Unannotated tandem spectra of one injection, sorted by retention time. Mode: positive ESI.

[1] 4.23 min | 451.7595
strong (>30%): 86.0919 173.1266 254.1612
medium (5-30%): 70.0599 87.0497 113.0692 120.0780 128.1027 174.1299 185.1021 194.1297 195.1117 201.1225 237.1342 255.1629 259.1554 302.1709 373.2329 384.2076 401.2292 429.2237 449.2374

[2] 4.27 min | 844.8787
strong (>30%): 120.0777 136.0734 159.0897 843.1262 843.3744
medium (5-30%): 70.0603 86.0919 112.0829 130.0627 141.0992 169.0947 170.0579 191.1167 229.1545 267.1360 346.1237 459.2477 832.6190 832.8698 833.1321 836.6257 844.8784

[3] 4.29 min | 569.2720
strong (>30%): 110.0675 120.0768 136.0738 235.1178 237.1239
medium (5-30%): 70.0601 74.0554 84.0396 86.0914 101.0657 118.0825 166.0618 183.1110 192.0997 195.0858 207.1223 238.1229 265.1212 266.1216 283.1389 382.1906 480.7245

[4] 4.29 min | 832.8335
strong (>30%): 229.1534
medium (5-30%): 70.0587 86.0934 198.0868 230.1563 245.0759 340.1396 360.1017 409.1714 442.1572 455.1794 541.2242 584.2156 699.2368
weak (<5%): 72.0750 120.0786 301.1498 342.0968 407.1255 470.1561 585.2240 656.2450

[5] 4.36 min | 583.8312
strong (>30%): 84.0757 86.0914 129.0995 186.1246 200.1018 212.1040 226.1174 325.1875 386.1789
medium (5-30%): 70.0595 84.0390 101.0672 120.0769 187.1433 209.0901 214.1167 229.1533 233.1490 297.1563 297.1879 398.2792 515.2239

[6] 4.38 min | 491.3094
strong (>30%): 86.0919 102.0507 155.0798 225.1695 253.1662 284.1256 355.2823 383.2780 468.3664
medium (5-30%): 70.0607 84.0395 112.0832 157.1072 203.1387 242.1950 256.1267 270.1941 338.2501 366.2522 384.2842 469.3704 479.3369

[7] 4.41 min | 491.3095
strong (>30%): 70.0600 86.0919 102.0501 155.0781 225.1700 253.1649 355.2828 383.2794 468.3665
medium (5-30%): 84.0396 112.0835 127.0822 157.1083 183.1477 203.1389 242.1964 270.1921 284.1229 366.2493 451.3449 469.3712 479.3374

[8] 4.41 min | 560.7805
strong (>30%): 223.1070 251.1032 380.1461
medium (5-30%): 70.0598 72.0760 84.0419 86.0916 102.0506 132.0992 136.0733 185.0898 213.0861 224.1104 252.1027 269.1238 270.1098 287.1346 370.1747 381.1490 398.1682 399.1688 497.2365

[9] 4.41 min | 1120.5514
strong (>30%): 628.3300
medium (5-30%): 223.1072 251.1006 287.1337 380.1465 381.1481 398.1675 399.1711 493.2284 497.2376 610.3184 611.3110 629.3337 630.3386 741.4133 890.3873 891.3928 989.4568 1120.5487
weak (<5%): 498.2386 762.3297 990.4583

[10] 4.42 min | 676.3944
strong (>30%): 171.0744 300.1208 318.1284 431.2142
medium (5-30%): 86.0901 102.0507 120.0782 130.0620 161.0887 189.0842 197.1281 199.1763 215.1400 227.1758 243.1348 245.1841 301.1225 344.1862 403.2200 413.2061 432.2138 544.3004

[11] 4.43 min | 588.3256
strong (>30%): 86.0910 120.0777 231.0970 233.1634
medium (5-30%): 70.0595 121.0809 136.0749 199.1788 203.0972 214.1169 215.1349 216.0952 227.1733 234.1672 244.0910 253.1613 261.1612 343.1619 357.1799 443.2292 474.2722 573.3369

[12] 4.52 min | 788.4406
strong (>30%): 173.0906 302.1351
medium (5-30%): 86.0924 102.0504 145.0943 174.0942 201.0841 215.1349 243.1311 244.1381 261.1434 274.1415 284.1260 303.1367 356.2196 387.2242 397.2078 415.2202 416.2209 483.2850 500.3081 528.3014

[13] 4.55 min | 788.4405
strong (>30%): 173.0901 302.1348 415.2198
medium (5-30%): 86.0921 102.0508 145.0936 174.0934 215.1378 227.1753 243.1335 274.1427 284.1226 303.1407 356.2234 387.2230 397.2165 500.3098 528.3105 529.3105 657.3452
weak (<5%): 314.1714 416.2221

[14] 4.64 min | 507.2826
strong (>30%): 86.0922 201.1227
medium (5-30%): 110.0669 120.0764 129.1013 141.0857 166.0869 183.1113 185.1020 202.1273 217.1337 229.1122 230.1198 279.1677
weak (<5%): 159.0965 184.0965

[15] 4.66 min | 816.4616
strong (>30%): 86.0923 272.1748 297.1547 300.1729 315.1695
medium (5-30%): 159.0907 203.1410 255.1511 269.1639 273.1782 287.1709 400.2585 410.2374 428.2497 483.2400 484.2296 501.2451 586.3411 596.3202 597.3193 614.3310 816.4614

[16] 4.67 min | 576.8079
strong (>30%): 120.0778 219.1489
medium (5-30%): 86.0924 121.0797 129.0993 159.0870 202.0822 220.1514 230.0763 247.1431 271.1784 288.2047 329.1468 343.1618 451.2384 564.3159 565.3227
weak (<5%): 70.0595 72.0770 185.0509 214.1190 249.1233

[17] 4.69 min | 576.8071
strong (>30%): 120.0775 219.1486
medium (5-30%): 70.0608 72.0760 86.0924 110.0675 121.0800 129.1003 136.0698 159.0909 171.1089 201.1211 202.0793 220.1565 230.0742 271.1761 343.1606 416.1936 451.2304 564.3113
weak (<5%): 277.1148 288.2033

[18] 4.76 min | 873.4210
strong (>30%): 86.0921 388.0996 473.1924 501.1848 572.2214
medium (5-30%): 88.0344 130.0617 158.0431 159.0900 203.0670 231.0598 273.0748 279.1380 370.0821 389.0997 455.1770 474.1966 502.1789 573.2200 574.2421 643.2599 644.2574

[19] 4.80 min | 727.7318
strong (>30%): 86.0920 120.0779 187.1428
medium (5-30%): 74.0542 129.0985 136.0741 143.1167 173.0542 177.1002 188.1450 215.1380 230.0752 233.1280 262.1186 265.1194 277.1544 293.1143 349.1522 377.1453 389.2194 421.1714 490.2307

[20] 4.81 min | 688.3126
strong (>30%): 159.0894 240.0995 301.1587
medium (5-30%): 86.0893 104.0513 129.0634 129.1012 130.0634 132.0784 212.1028 241.0981 290.1302 295.1396 300.1715 318.1278 318.1784 343.1364 353.1829 371.1478 529.2307 557.2170 558.2191

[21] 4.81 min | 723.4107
strong (>30%): 86.0912 187.1419
medium (5-30%): 120.0761 129.1008 136.0729 142.1190 143.1159 188.1472 215.1392 229.1189 229.1524 230.0793 233.1281 233.1670 242.1541 262.1195 293.1110 316.1512 349.1517 377.1471 389.2253 425.7760

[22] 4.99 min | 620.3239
strong (>30%): 120.0767 207.1116
medium (5-30%): 86.0919 110.0690 112.0780 136.0745 202.0814 208.1158 209.1018 230.0805 235.1070 271.1775 393.9695 400.2370 455.9960 477.9865 540.0079 558.0114 564.3124

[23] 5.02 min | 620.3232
strong (>30%): 86.0928 120.0762 207.1088 235.1062 329.1456 413.9815 455.9861 477.9874 540.0081 558.0026
medium (5-30%): 136.0687 159.0957

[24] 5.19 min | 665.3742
strong (>30%): 86.0914 173.1259
medium (5-30%): 84.0398 120.0776 128.1025 130.0845 136.0723 147.1088 169.0966 174.1300 201.1219 233.1313 254.1835 260.1951 282.1818 332.1568 368.1909 428.2895 455.2346

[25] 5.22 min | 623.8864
strong (>30%): 622.0297
medium (5-30%): 86.0922 187.1420 477.9947 540.0063
weak (<5%): 70.0625 110.0663 226.1485 339.1367 558.0138

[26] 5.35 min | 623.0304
strong (>30%): 251.1289 293.1376 475.9977 477.9908 540.0051 558.0150 623.0361

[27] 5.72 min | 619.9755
strong (>30%): 475.9949 540.0048 558.0173
medium (5-30%): 86.0893 184.0710 260.1050 477.9922

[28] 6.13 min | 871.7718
strong (>30%): 86.0911 127.0817 175.0882 203.0841 260.1059 345.1978
medium (5-30%): 104.0491 120.0781 143.1157 202.0806 204.0858 261.1073 302.1527 329.1495 333.1230 346.2012 373.1902 517.3139 716.8917 717.3937 717.9034 831.9468

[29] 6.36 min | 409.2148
strong (>30%): 172.0372 190.0495 335.1387 353.1507
medium (5-30%): 119.0784 123.0369 164.1059 173.0424 181.0848 191.0502 223.0929 354.1517

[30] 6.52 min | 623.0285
strong (>30%): 123.0391 477.9870 540.0074 558.0261 623.0353
medium (5-30%): 197.0701 235.0724 365.1968

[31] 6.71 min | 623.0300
strong (>30%): 137.0540 413.9721 477.9943 540.0070 558.0173 623.0370
medium (5-30%): 267.1201 415.9753

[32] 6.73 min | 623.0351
strong (>30%): 165.0512 413.9798 477.9973 540.0068 558.0157 623.0361

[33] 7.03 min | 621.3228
strong (>30%): 136.0708 181.0807 287.9482 475.9882 478.0065 540.0017 558.0260

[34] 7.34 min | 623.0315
strong (>30%): 123.0401 239.0578 267.1220 279.1212 325.1612 351.1786 477.9864 540.0092 623.0261

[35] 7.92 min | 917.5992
strong (>30%): 266.2842 339.2893 438.3000 480.3115 482.3664
medium (5-30%): 123.0730 155.0120 253.1110 255.1216 284.2893 308.2941 340.2960 419.2513 420.2845 439.3035 462.3078 481.3155 482.2623 483.3629 677.9758 789.9946

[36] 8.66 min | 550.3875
strong (>30%): 104.1026 184.0716
medium (5-30%): 123.0374 124.9954 185.0742 258.1118 367.3309 532.3810 550.3875
weak (<5%): 86.0895 95.0839 105.1093 123.0762 166.0587 181.0816 237.1112 293.1701 305.1359 461.2926 479.2483

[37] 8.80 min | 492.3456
strong (>30%): 320.3323
medium (5-30%): 98.9794 123.0398 155.0033 179.0653 179.1085 267.1216 321.3350 338.3401 339.3498 418.3047 474.3350
weak (<5%): 84.0760 107.0807 492.3445

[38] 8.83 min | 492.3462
strong (>30%): 320.3315
medium (5-30%): 67.0485 98.9793 99.0407 111.0373 123.0388 155.0080 321.3362 338.3429 339.3484 418.3014 474.3338 492.3438
weak (<5%): 95.0809 109.0975 197.0759 209.0782 223.0992 237.1101 249.1046 322.3464 419.3133

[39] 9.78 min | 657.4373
strong (>30%): 163.1097 267.1237 323.1854
medium (5-30%): 137.0541 149.0597 161.0764 179.0681 181.0808 184.0736 209.0795 219.1733 237.1122 259.1703 268.1256 311.1501 324.1861 329.1597 353.1586 415.1761 433.1623 471.2343 527.2995

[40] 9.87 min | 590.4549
strong (>30%): 104.1028 184.0722 590.4573
medium (5-30%): 86.0919 105.1056 113.0551 123.0372 124.9956 193.0823 211.0920 221.1189 223.0913 255.1170 275.1273 295.1181 309.1632 329.1545 339.1415 339.1838 588.4327

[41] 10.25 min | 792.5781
strong (>30%): 184.0714
medium (5-30%): 185.0736 605.5499 606.5547
weak (<5%): 124.9956 186.0746 341.3051 352.2843 607.5628

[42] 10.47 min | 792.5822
strong (>30%): 184.0715
medium (5-30%): 185.0740 605.5527 606.5551
weak (<5%): 86.0932 124.9968 186.0764

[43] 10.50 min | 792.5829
strong (>30%): 184.0717
medium (5-30%): 185.0754 605.5524 606.5555
weak (<5%): 86.0915 95.0811 124.9964 186.0775 341.3032

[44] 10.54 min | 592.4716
strong (>30%): 104.1028 184.0709 592.4738
medium (5-30%): 86.0912 105.1068 124.9958 181.0247 181.0822 310.3099 589.4515 590.4495
weak (<5%): 123.0377 137.0556 166.0608 193.0795 195.0976 240.1010 255.1247 267.1185 329.1601 341.1781 369.1841

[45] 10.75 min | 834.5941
strong (>30%): 184.0722 236.2370 264.2684 492.4786
medium (5-30%): 123.0401 137.0542 185.0790 224.2358 237.2393 252.2712 254.2477 255.1200 255.2513 265.2727 267.1191 282.2806 329.1642 462.4674 474.4687 493.4812 647.5073 816.5874

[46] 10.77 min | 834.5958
strong (>30%): 184.0713 236.2373 264.2699 492.4780
medium (5-30%): 123.0394 146.9784 185.0747 224.2383 237.1075 237.2399 252.2666 254.2483 265.2716 282.2791 462.4688 474.4694 493.4809 816.5756
weak (<5%): 209.0784 255.2534 476.4785 647.4934

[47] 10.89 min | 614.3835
strong (>30%): 138.0522 264.2690
medium (5-30%): 123.0384 125.0169 137.0551 139.0575 168.0628 186.0735 193.0816 195.0918 204.0867 209.0752 221.1184 235.1321 252.2713 255.1189 265.2725 267.1212 282.2769 329.1562 502.4901 520.5089

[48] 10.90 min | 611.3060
strong (>30%): 138.0518 264.2685
medium (5-30%): 96.0379 97.0235 123.0387 126.0523 137.0549 139.0552 144.0609 168.0607 186.0725 204.0850 237.1104 252.2668 256.2654 265.2711 282.2775 520.5149 521.5126
weak (<5%): 193.0779 221.1150 223.0941

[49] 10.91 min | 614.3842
strong (>30%): 138.0522 264.2689
medium (5-30%): 123.0371 126.0518 144.0617 168.0638 186.0759 204.0847 252.2675 265.2710 282.2788 283.2846 520.5167
weak (<5%): 84.0381 96.0374 121.0579 139.0538 195.0981 209.0751 295.1486 311.1509 521.5158

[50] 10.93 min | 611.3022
strong (>30%): 138.0520 264.2684
medium (5-30%): 123.0383 126.0520 137.0581 168.0645 186.0749 204.0854 252.2696 265.2700 282.2780
weak (<5%): 96.0402 98.0585 144.0629 181.0811 207.0978 237.1111 253.1068 255.1206 295.1535 337.1624 520.5101

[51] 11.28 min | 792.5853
strong (>30%): 184.0718
medium (5-30%): 185.0748 186.0758 605.5524
weak (<5%): 86.0925 124.9977 606.5545

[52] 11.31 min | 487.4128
strong (>30%): 487.4133
medium (5-30%): 123.0376 485.3971
weak (<5%): 95.0813 109.0555 109.0971 137.0528 165.0514 179.0673 183.0601 209.0758 221.1176 223.0942 485.3478

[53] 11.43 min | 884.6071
strong (>30%): 884.6058
medium (5-30%): 184.0707
weak (<5%): 123.0406 185.0771 195.0975 209.0786 221.1145 239.0869 265.1438 267.1545 279.1574 283.0204 293.1349 323.1413 329.1544 347.0937 365.1089 387.2067 461.2433 545.4630 722.5491

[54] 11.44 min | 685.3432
strong (>30%): 123.0396 184.0715
medium (5-30%): 121.0596 137.0545 181.0828 191.0685 195.0980 196.0703 197.0732 207.1000 223.0927 237.1073 251.1288 279.1186 293.1700 295.1544 311.1413 313.1527 329.1593 381.1901 383.2056 385.1819

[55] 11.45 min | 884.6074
strong (>30%): 884.6057
medium (5-30%): 184.0729
weak (<5%): 123.0373 125.0574 183.0642 191.0678 193.0805 195.1004 209.0787 237.1076 251.1230 255.1215 269.1332 297.1380 311.1405 347.0962 349.2139 411.1979 469.2431 487.3873 722.5596

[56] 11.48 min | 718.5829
strong (>30%): 184.0720 538.5183
medium (5-30%): 123.0397 256.2633 264.2681 282.2796 300.2890 301.2961 318.3012 520.5072 539.5262 556.5329
weak (<5%): 95.0819 137.0552 185.0759 197.0814 209.0776 223.0928 265.2548 521.5067 540.5300 557.5254

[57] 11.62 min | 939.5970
strong (>30%): 939.5972
medium (5-30%): 123.0377 937.5948
weak (<5%): 181.0823 183.0622 184.0714 193.0803 255.1204 269.1357 325.1686 365.1909 415.1834 416.1674 471.2336 472.2477 527.2934 528.3054 529.3044 583.3712 620.3138 661.4014 676.3605

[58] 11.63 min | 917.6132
strong (>30%): 259.1705 415.1770 471.2377 472.2410 527.3019
medium (5-30%): 123.0409 183.0598 219.1718 221.1185 237.1103 239.0884 251.1253 267.1229 416.1773 528.3120 563.2324 581.2358 583.3568 619.2936 639.4183 675.3439 789.9967

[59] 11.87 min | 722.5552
strong (>30%): 184.0715 722.5560
medium (5-30%): 185.0753 337.2753 339.2865
weak (<5%): 86.0919 95.0816 97.0977 109.0948 123.0394 123.1147 124.9953 137.0556 164.0052 181.0821 195.0960 251.1235 255.1201 309.1295 361.2762 585.5269 681.4837

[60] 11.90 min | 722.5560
strong (>30%): 184.0715 722.5554
medium (5-30%): 123.0398 185.0738 337.2755 339.2881 361.2763
weak (<5%): 86.0908 95.0819 119.0814 120.9619 137.0532 164.0044 181.0823 223.0932 237.1086 251.1243 255.1206 279.2650 585.5263 679.4639 681.4835

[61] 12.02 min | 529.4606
strong (>30%): 529.4614
medium (5-30%): 123.0378 209.0757 223.0933 267.1179 527.4443
weak (<5%): 121.0571 137.0549 153.0490 179.0669 181.0487 183.0607 197.0815 207.0925 235.0955 237.1135 239.1185 269.1336 283.1144 285.1315 295.1555 325.1731

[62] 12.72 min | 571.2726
strong (>30%): 121.0593 123.0384 137.0543 181.0831 193.0803 569.4851
medium (5-30%): 139.0720 164.0775 195.0995 235.1266 236.1306 237.1096 249.1110 251.0956 253.1027 253.1371 255.1211 265.1400 295.1511 309.1277 325.1589 329.1510

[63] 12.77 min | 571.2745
strong (>30%): 123.0382 137.0546 179.0667 181.0806 195.1000 209.0762 237.1086 253.1043 255.1282 569.4971
medium (5-30%): 121.0606 183.0636 193.0822 197.0780 223.0930 237.1455 239.1187 267.1285 309.1288 309.1657 313.1654 329.1621

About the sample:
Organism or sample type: Homo sapiens
MS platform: maXis
Study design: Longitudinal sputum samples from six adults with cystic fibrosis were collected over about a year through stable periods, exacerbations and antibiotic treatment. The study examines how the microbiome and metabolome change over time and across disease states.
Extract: ethyl acetate and methanol
Clinical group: cystic fibrosis
Material: sputum
Method: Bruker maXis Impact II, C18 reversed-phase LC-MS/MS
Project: Longitudinal CF Sputum Samples
